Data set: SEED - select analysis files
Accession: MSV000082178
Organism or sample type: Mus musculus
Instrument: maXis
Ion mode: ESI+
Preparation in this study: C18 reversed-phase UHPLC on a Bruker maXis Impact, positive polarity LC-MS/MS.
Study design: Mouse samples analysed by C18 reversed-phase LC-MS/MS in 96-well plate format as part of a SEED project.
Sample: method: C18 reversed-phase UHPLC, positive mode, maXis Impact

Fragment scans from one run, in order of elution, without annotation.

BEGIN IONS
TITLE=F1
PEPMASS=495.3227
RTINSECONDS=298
495.322 100
120.080 11
492.299 10
180.102 9
493.322 9
175.147 7
121.102 7
136.075 7
493.284 7
135.114 7
130.065 6
268.169 6
156.076 6
441.301 6
END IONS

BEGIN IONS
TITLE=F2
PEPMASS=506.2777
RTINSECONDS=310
355.263 100
356.266 28
373.274 23
413.265 15
374.277 6
213.163 4
337.251 4
245.153 4
241.195 3
159.116 3
END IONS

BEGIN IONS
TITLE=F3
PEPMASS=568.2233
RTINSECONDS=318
527.200 100
411.221 49
545.210 48
429.231 48
447.242 39
528.202 32
509.189 32
471.310 20
448.244 16
546.212 14
393.209 14
465.252 14
491.180 14
565.368 12
END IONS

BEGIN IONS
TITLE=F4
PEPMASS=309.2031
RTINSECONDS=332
309.203 100
215.119 10
233.136 8
161.130 8
133.101 7
147.119 7
105.069 6
261.148 6
182.096 5
224.119 5
216.120 5
171.035 4
107.085 4
END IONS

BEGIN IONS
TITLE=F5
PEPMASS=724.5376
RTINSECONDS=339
724.536 100
410.288 43
96.044 12
411.292 7
397.255 3
279.230 3
412.304 3
356.265 2
184.074 2
120.079 2
173.132 2
261.227 2
END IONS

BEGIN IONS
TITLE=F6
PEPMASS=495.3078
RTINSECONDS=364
495.311 100
493.311 18
121.099 9
465.251 8
109.103 8
201.163 8
177.164 8
431.248 8
279.037 8
353.196 7
149.095 6
189.162 6
119.084 6
159.115 6
END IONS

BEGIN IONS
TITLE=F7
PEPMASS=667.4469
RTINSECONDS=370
353.200 100
371.210 60
354.203 20
372.214 13
335.188 7
337.234 3
END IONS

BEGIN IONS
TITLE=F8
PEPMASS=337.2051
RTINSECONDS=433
337.205 100
319.195 37
320.199 6
335.186 3
107.084 2
147.117 2
259.119 2
97.971 2
121.099 1
109.102 1
227.126 1
253.113 1
105.071 1
119.018 1
END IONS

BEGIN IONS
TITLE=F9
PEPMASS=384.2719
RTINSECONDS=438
337.204 100
355.214 43
338.206 22
112.998 15
319.193 15
356.216 14
169.025 11
198.125 8
355.174 6
353.200 6
341.196 6
320.200 5
170.115 5
167.025 5
END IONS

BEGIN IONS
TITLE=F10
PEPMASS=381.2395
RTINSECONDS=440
337.204 100
355.215 57
112.999 35
169.024 32
319.196 21
338.209 14
356.220 12
320.201 5
333.169 5
END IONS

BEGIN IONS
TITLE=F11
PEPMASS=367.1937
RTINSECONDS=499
367.194 100
104.999 4
209.050 4
97.972 4
86.097 4
133.098 3
267.090 3
END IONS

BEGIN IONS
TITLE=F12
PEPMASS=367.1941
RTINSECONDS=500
367.194 100
97.967 8
227.060 6
249.078 5
267.090 4
197.048 4
237.080 4
END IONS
